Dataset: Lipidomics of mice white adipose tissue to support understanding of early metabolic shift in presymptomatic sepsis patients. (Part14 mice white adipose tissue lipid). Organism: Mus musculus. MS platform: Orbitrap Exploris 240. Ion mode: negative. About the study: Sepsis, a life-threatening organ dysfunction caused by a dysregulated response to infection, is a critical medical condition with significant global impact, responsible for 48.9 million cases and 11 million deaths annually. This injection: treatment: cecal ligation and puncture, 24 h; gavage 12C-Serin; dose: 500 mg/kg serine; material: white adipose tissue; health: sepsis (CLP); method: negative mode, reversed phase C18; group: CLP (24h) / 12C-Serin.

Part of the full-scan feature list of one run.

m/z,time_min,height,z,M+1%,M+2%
1029.159,13.79,7.0e5,-,-,-
311.169,13.79,6.8e5,-,-,-
609.557,13.79,2.3e5,-,-,-
1100.272,13.79,2.0e5,-,-,-
239.903,13.79,2.0e5,-,-,-
294.953,13.79,2.0e5,-,-,-
1031.157,13.79,1.6e5,-,-,-
522.083,13.79,1.4e5,-,-,-
1072.167,13.79,1.4e5,1,92,-
582.880,13.79,1.3e5,-,-,-
449.312,13.79,1.2e5,-,-,-
238.932,13.79,1.1e5,-,-,-
1071.166,13.79,1.1e5,-,-,-
805.622,13.79,1.1e5,-,-,-
250.981,13.79,1.1e5,-,-,-
522.195,13.79,1.1e5,-,-,-
705.544,13.79,1.0e5,-,-,-
371.066,13.79,1.0e5,-,-,-
491.359,13.80,7.1e5,-,-,-
665.536,13.80,6.5e5,1,47,-
777.530,13.80,6.0e5,1,46,-
310.931,13.80,4.9e5,-,-,-
784.367,13.80,4.7e5,1,38,-
297.153,13.80,3.4e5,-,-,-
1145.095,13.80,2.9e5,1,103,99
1340.066,13.80,2.9e5,1,92,43
1263.139,13.80,2.8e5,-,-,-
715.572,13.80,2.6e5,1,69,-
492.109,13.80,2.5e5,-,-,-
1266.140,13.80,2.5e5,1,58,38
521.082,13.80,2.4e5,-,-,-
205.840,13.80,2.2e5,-,-,-
494.106,13.80,2.2e5,-,-,-
1019.221,13.80,2.2e5,1,98,93
514.893,13.80,2.2e5,-,-,-
719.455,13.80,2.1e5,1,65,-
1428.119,13.80,2.1e5,1,124,92
1374.961,13.80,2.0e5,1,92,63
1191.098,13.80,1.8e5,1,103,88
1339.065,13.80,1.8e5,-,-,-
803.378,13.80,1.7e5,1,42,82
1384.986,13.80,1.7e5,1,107,-
265.148,13.80,1.7e5,-,-,-
581.526,13.80,1.6e5,-,-,-
254.917,13.80,1.6e5,-,-,-
1097.200,13.80,1.5e5,-,-,-
861.184,13.80,1.5e5,1,85,96
1427.119,13.80,1.4e5,-,-,-
377.273,13.80,1.3e5,-,-,-
814.484,13.80,1.3e5,-,-,-
763.421,13.80,1.3e5,1,61,98
394.891,13.80,1.2e5,-,-,-
824.510,13.80,1.2e5,1,66,-
309.174,13.80,1.2e5,-,-,-
1027.250,13.80,1.2e5,-,-,-
422.230,13.80,1.2e5,-,-,-
291.200,13.80,1.1e5,-,-,-
1328.193,13.80,9.8e4,-,-,-
316.887,13.80,9.5e4,-,-,-
456.861,13.80,8.9e4,-,-,-
949.163,13.81,5.9e5,1,88,79
378.918,13.81,5.2e5,-,-,-
781.504,13.81,4.0e5,1,53,14
877.125,13.81,2.3e5,1,60,74
776.533,13.81,1.7e5,-,-,-
1266.232,13.81,1.6e5,-,-,-
1356.034,13.81,1.2e5,1,92,-
297.869,13.81,1.0e5,-,-,-
778.372,13.81,9.3e4,-,-,-
1364.932,13.81,9.2e4,1,87,-
790.400,13.82,7.4e5,1,47,76
1085.129,13.82,4.8e5,1,86,-
1040.214,13.82,3.4e5,1,93,65
1039.213,13.82,3.1e5,-,-,-
446.906,13.82,2.3e5,-,-,-
352.853,13.82,1.2e5,-,-,-
1205.281,13.82,1.1e5,-,-,-
699.515,13.82,1.0e5,-,-,-
247.983,13.82,1.0e5,-,-,-
1324.107,13.83,2.2e5,1,97,52
1323.103,13.83,1.6e5,-,-,-
433.871,13.83,9.3e4,-,-,-
664.588,13.84,1.8e5,1,49,-
502.138,13.84,1.8e5,-,-,-
772.586,13.84,1.1e5,-,-,-
1154.203,13.84,9.8e4,-,-,-
638.573,13.86,4.0e5,1,48,16
219.845,13.86,2.8e5,-,-,-
221.842,13.86,2.2e5,-,-,-
1093.220,13.86,2.0e5,-,-,-
1102.264,13.86,1.6e5,1,97,47
217.866,13.86,1.5e5,-,-,-
628.544,13.86,1.5e5,-,-,-
271.921,13.86,1.4e5,-,-,-
299.002,13.86,1.4e5,-,-,-
231.917,13.86,1.2e5,-,-,-
504.135,13.86,1.2e5,-,-,-
655.562,13.86,1.0e5,-,-,-
616.224,13.86,1.0e5,1,49,-
1235.145,13.87,7.2e5,-,-,-
875.144,13.87,5.5e5,-,-,-
876.145,13.87,5.4e5,1,83,40
1058.244,13.87,5.2e5,-,-,-
1169.237,13.87,2.1e5,1,113,-
854.672,13.87,1.5e5,1,62,-
1091.222,13.87,1.4e5,-,-,-
859.689,13.88,2.3e5,1,49,-
1247.218,13.88,2.1e5,1,107,-
1060.241,13.88,1.5e5,-,-,-
210.950,13.89,1.8e5,-,-,-
1472.347,13.89,1.5e5,1,110,-
681.524,13.89,1.3e5,-,-,-
622.578,13.89,9.3e4,-,-,-
735.559,13.90,7.2e5,1,44,-
1264.139,13.90,3.1e5,1,102,-
734.562,13.90,1.8e5,-,-,-
803.546,13.90,1.7e5,-,-,-
1268.229,13.90,1.6e5,1,59,36
828.656,13.90,1.5e5,1,47,-
1265.232,13.90,1.4e5,-,-,-
826.445,13.90,1.1e5,-,-,-
726.533,13.90,1.0e5,-,-,-
806.387,13.91,4.7e5,1,40,86
816.416,13.91,3.3e5,1,43,63
807.520,13.91,1.5e5,-,-,-
680.575,13.92,4.4e5,1,58,46
707.594,13.92,2.3e5,1,64,-
1377.184,13.93,9.6e4,-,-,-
203.087,13.94,4.5e5,-,-,-
1366.137,13.94,3.1e5,1,75,-
1351.170,13.94,2.9e5,-,-,-
1353.177,13.94,2.6e5,1,49,-
952.235,13.94,2.4e5,1,91,42
1364.139,13.94,2.3e5,1,96,-
654.560,13.94,2.0e5,-,-,-
1386.173,13.94,1.9e5,1,134,-
1173.233,13.94,1.8e5,-,-,-
1373.184,13.94,1.5e5,-,-,-
1293.197,13.94,1.4e5,1,82,-
1013.198,13.94,1.3e5,-,-,-
1011.200,13.94,1.1e5,-,-,-
1037.234,13.94,1.1e5,-,-,-
664.588,13.95,6.7e5,1,59,-
225.025,13.95,6.6e5,-,-,-
240.059,13.95,5.6e5,-,-,-
387.097,13.95,5.4e5,1,38,-
1273.304,13.95,4.8e5,1,126,106
241.056,13.95,4.4e5,-,-,-
1098.202,13.95,2.8e5,1,99,-
951.233,13.95,2.4e5,-,-,-
203.074,13.95,1.9e5,-,-,-
201.071,13.95,1.9e5,-,-,-
878.143,13.95,1.8e5,-,-,-
1038.236,13.95,1.5e5,1,67,-
1406.181,13.95,1.5e5,1,58,71
1260.287,13.95,1.4e5,1,117,-
1360.200,13.95,1.4e5,1,73,-
1335.183,13.95,1.3e5,-,-,-
227.493,13.95,1.2e5,-,-,-
1363.289,13.95,1.2e5,-,-,-
232.915,13.95,9.6e4,-,-,-
1302.217,13.95,9.4e4,-,-,-
567.088,13.96,5.6e5,1,41,32
1097.203,13.96,2.3e5,-,-,-
1360.297,13.96,1.6e5,1,120,-
521.082,13.96,1.4e5,-,-,-
1396.208,13.96,1.1e5,1,105,94
1102.261,13.96,1.0e5,-,-,-
877.212,13.96,1.0e5,-,-,-
1430.225,13.96,1.0e5,1,111,-
913.662,13.98,3.6e5,1,54,-
1153.187,13.98,3.2e5,1,66,-
1230.205,13.98,2.4e5,1,108,67
1151.188,13.98,2.0e5,1,105,-
1229.205,13.98,1.9e5,-,-,-
1352.167,13.98,1.8e5,1,116,69
1374.181,13.98,1.3e5,1,124,-
368.889,13.98,1.3e5,-,-,-
1363.144,13.98,1.1e5,-,-,-
395.908,13.98,9.6e4,-,-,-
981.650,13.99,1.7e5,1,50,-
1214.128,13.99,1.2e5,1,81,66
1208.190,13.99,1.1e5,-,-,-
1183.267,14.00,6.3e5,1,106,85
1202.193,14.00,6.0e5,1,105,-
1213.223,14.00,2.1e5,1,83,48
1184.134,14.01,4.7e5,1,81,82
1182.132,14.01,2.7e5,1,99,-
858.667,14.03,1.1e5,1,52,-
1328.040,14.04,1.4e5,1,99,-
461.116,14.05,5.4e5,1,39,23
1157.166,14.05,4.9e5,1,92,82
1154.161,14.05,2.5e5,1,109,103
1146.134,14.05,2.2e5,1,68,61
507.121,14.05,2.1e5,1,41,27
768.372,14.05,2.1e5,1,42,96
1330.038,14.05,2.0e5,1,81,76
217.866,14.05,1.4e5,-,-,-
778.400,14.05,9.2e4,-,-,-
1169.238,14.06,6.7e5,1,104,100
